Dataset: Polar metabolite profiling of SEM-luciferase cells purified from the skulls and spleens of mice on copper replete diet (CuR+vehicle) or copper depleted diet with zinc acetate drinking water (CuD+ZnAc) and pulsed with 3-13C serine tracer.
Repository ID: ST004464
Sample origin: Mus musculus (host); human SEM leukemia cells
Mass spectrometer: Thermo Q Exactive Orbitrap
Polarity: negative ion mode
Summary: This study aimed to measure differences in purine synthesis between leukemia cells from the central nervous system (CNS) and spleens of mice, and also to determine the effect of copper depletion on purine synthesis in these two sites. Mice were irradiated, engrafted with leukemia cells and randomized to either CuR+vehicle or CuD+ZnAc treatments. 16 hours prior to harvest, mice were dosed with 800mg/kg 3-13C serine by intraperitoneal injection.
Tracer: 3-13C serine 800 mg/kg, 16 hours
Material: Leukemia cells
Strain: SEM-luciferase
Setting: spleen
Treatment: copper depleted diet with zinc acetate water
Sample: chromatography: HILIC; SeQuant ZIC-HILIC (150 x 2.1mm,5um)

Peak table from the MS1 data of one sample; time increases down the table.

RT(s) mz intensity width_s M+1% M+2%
145 316.012 4.7e5 9 - -
145 148.988 3.7e5 18 - -
145 138.990 3.0e5 27 - -
145 116.960 2.9e5 16 - -
146 137.025 6.7e5 52 - -
146 346.981 5.2e5 18 - -
146 133.017 5.1e5 20 - -
146 299.150 3.3e5 8 - -
147 151.040 6.5e5 10 - -
147 149.000 4.5e5 13 - -
147 605.971 3.3e5 13 - -
147 378.975 2.8e5 20 - -
147 410.979 2.7e5 6 - -
147 179.017 2.7e5 15 - -
147 350.017 2.7e5 12 - -
147 363.013 2.6e5 7 - -
148 449.971 1.1e6 27 - -
148 348.979 7.6e5 18 - -
148 71.890 5.2e5 25 - -
148 181.000 3.9e5 20 - -
148 469.957 3.7e5 27 - -
148 244.009 3.0e5 7 - -
148 408.006 3.0e5 14 - -
148 426.955 2.6e5 15 - -
148 337.992 2.2e5 9 - -
149 413.943 1.4e6 15 21 -
149 101.061 1.3e6 17 - -
149 135.003 7.5e5 33 - -
149 415.009 6.7e5 29 - -
149 310.004 6.5e5 12 - -
149 133.995 4.5e5 22 - -
149 164.997 2.8e5 15 - -
149 139.938 2.7e5 14 - -
149 116.035 2.2e5 13 - -
149 139.994 1.7e5 6 - -
151 149.000 5.2e5 9 - -
151 213.187 3.2e5 13 - -
151 277.145 2.9e5 10 - -
151 310.175 2.8e5 6 - -
151 253.145 2.7e5 7 - -
151 152.985 2.6e5 13 - -
151 371.018 2.5e5 6 - -
152 143.072 5.6e5 38 - -
152 350.986 4.9e5 14 - -
152 183.984 3.4e5 17 - -
152 233.155 2.8e5 14 - -
152 239.129 2.0e5 9 - -
152 217.043 1.8e5 9 - -
153 91.022 1.3e6 14 - -
153 128.009 1.1e6 14 - -
153 178.051 5.2e5 15 - -
153 222.015 2.9e5 15 - -
153 352.323 2.6e5 12 - -
154 195.004 3.1e6 44 - -
154 209.003 2.7e6 6 - -
154 157.052 2.6e6 8 - -
154 171.068 2.5e6 3 - -
154 109.041 1.6e6 5 - -
154 138.002 1.5e6 5 - -
154 108.021 1.1e6 9 - -
154 186.114 9.3e5 18 - -
154 179.057 8.8e5 15 - -
154 306.967 5.5e5 35 - -
154 384.964 4.9e5 8 - -
154 113.025 4.7e5 12 - -
154 399.944 3.6e5 12 - -
154 258.008 3.5e5 6 - -
154 199.961 2.8e5 9 - -
154 356.976 2.7e5 14 - -
155 224.987 5.3e5 23 - -
155 284.957 4.3e5 20 - -
155 212.012 3.0e5 15 - -
155 129.039 2.5e5 6 - -
155 353.217 2.0e5 13 - -
156 397.948 2.7e6 20 - -
156 179.989 1.4e6 27 - -
156 188.940 3.5e5 14 - -
156 178.979 3.3e5 7 - -
156 93.035 2.8e5 15 - -
158 96.977 5.0e5 6 - -
158 86.025 3.8e5 40 - -
158 848.607 3.6e5 12 - -
159 120.009 2.1e6 44 - -
159 122.003 8.9e5 25 - -
159 322.981 8.1e5 14 - -
159 183.013 6.0e5 28 - -
159 137.998 5.7e5 28 - -
159 122.995 5.1e5 25 - -
159 322.908 5.0e5 25 - -
159 222.971 4.7e5 27 - -
159 74.025 3.2e5 6 - -
159 253.218 3.0e5 17 - -
159 237.078 2.9e5 14 - -
159 473.283 2.2e5 7 - -
160 285.208 4.2e5 9 - -
160 521.993 3.9e5 10 - -
160 174.998 3.8e5 23 - -
161 133.017 8.3e5 10 - -
161 368.967 4.9e5 12 - -
161 173.018 4.8e5 24 - -
161 223.981 4.5e5 34 - -
161 78.011 4.2e5 17 - -
161 225.981 3.3e5 20 - -
162 179.992 1.6e6 37 - -
163 166.985 2.2e6 40 - -
163 442.933 1.4e6 12 - -
163 392.987 1.2e6 17 - -
163 414.921 1.2e6 20 - -
163 151.998 6.6e5 21 - -
163 533.993 5.0e5 18 - -
163 221.155 4.8e5 24 - -
163 352.982 4.1e5 6 - -
163 71.890 3.7e5 5 - -
164 382.007 1.4e6 12 - -
164 417.951 6.2e5 8 - -
164 244.946 5.2e5 17 - -
164 130.018 5.0e5 24 - -
164 212.003 4.5e5 7 - -
164 96.009 4.4e5 17 - -
166 168.967 2.0e6 24 - -
166 349.010 1.0e6 12 - -
166 165.997 1.0e6 31 - -
166 170.010 8.7e5 10 - -
166 200.003 5.3e5 16 - -
166 122.025 4.9e5 13 - -
167 106.041 3.1e6 6 - -
167 364.987 2.9e6 6 - -
167 274.003 2.5e6 6 - -
167 490.883 2.4e6 16 - -
167 121.983 1.2e6 27 - -
167 148.024 1.0e6 37 - -
167 393.023 8.2e5 8 - -
167 183.067 7.9e5 7 - -
167 886.857 6.7e5 6 - -
167 84.992 6.3e5 7 - -
167 163.985 5.9e5 14 - -
167 70.996 4.7e5 6 - -
167 198.986 3.6e5 10 - -
168 260.923 2.8e6 21 - -
168 876.869 1.4e6 10 - -
168 84.000 6.5e5 5 - -
168 462.902 6.1e5 18 - -
168 87.045 5.6e5 8 - -
168 88.004 5.1e5 13 - -
168 194.987 3.9e5 25 - -
169 97.983 1.5e6 15 - -
170 448.920 3.1e6 15 24 -
170 150.986 2.9e6 20 - -
170 172.954 2.2e6 8 - -
170 116.964 1.5e6 17 - -
170 216.934 1.4e6 17 - -
170 80.980 1.2e6 16 - -
170 95.980 1.0e6 6 - -
170 106.736 8.9e5 10 - -
170 108.009 8.7e5 8 - -
170 100.953 8.2e5 11 - -
171 430.929 3.0e6 20 - -
171 108.995 1.6e6 11 - -
171 230.963 1.1e6 9 - -
171 404.930 1.1e6 9 - -
171 107.014 9.5e5 9 - -
171 127.968 8.7e5 12 - -
171 143.963 8.2e5 7 - -
173 199.949 2.4e6 21 - -
173 139.964 2.0e6 17 - -
173 293.953 1.2e6 9 - -
173 183.971 9.7e5 9 - -
173 137.036 9.0e5 13 - -
174 209.003 3.1e6 6 - -
174 426.908 2.9e6 16 - -
174 290.980 2.7e6 23 - -
174 105.022 2.5e6 29 - -
174 287.998 1.9e6 14 - -
174 137.978 1.4e6 17 - -
174 109.987 1.3e6 14 - -
174 619.960 1.3e6 6 - -
174 127.964 9.1e5 13 - -
175 127.972 2.6e6 23 - -
175 124.012 2.5e6 13 - -
176 417.951 1.4e6 7 - -
177 185.961 2.7e6 28 - -
177 844.897 2.4e6 15 - -
177 155.963 2.2e6 15 - -
177 79.019 1.9e6 22 - -
177 187.949 1.9e6 20 - -
178 290.958 2.5e6 15 - -
178 138.991 2.0e6 8 - -
178 372.958 1.5e6 6 - -
178 125.978 1.2e6 9 - -
179 197.983 3.0e6 9 - -
179 139.981 2.8e6 28 - -
179 137.008 1.7e6 22 - -
179 291.950 1.6e6 9 - -
181 261.991 2.2e6 10 - -
181 275.988 2.1e6 16 - -
182 98.991 3.0e6 49 - -
182 170.980 2.4e6 15 - -
184 176.018 2.1e6 10 - -
184 184.979 2.0e6 21 - -
184 83.991 1.7e6 18 - -
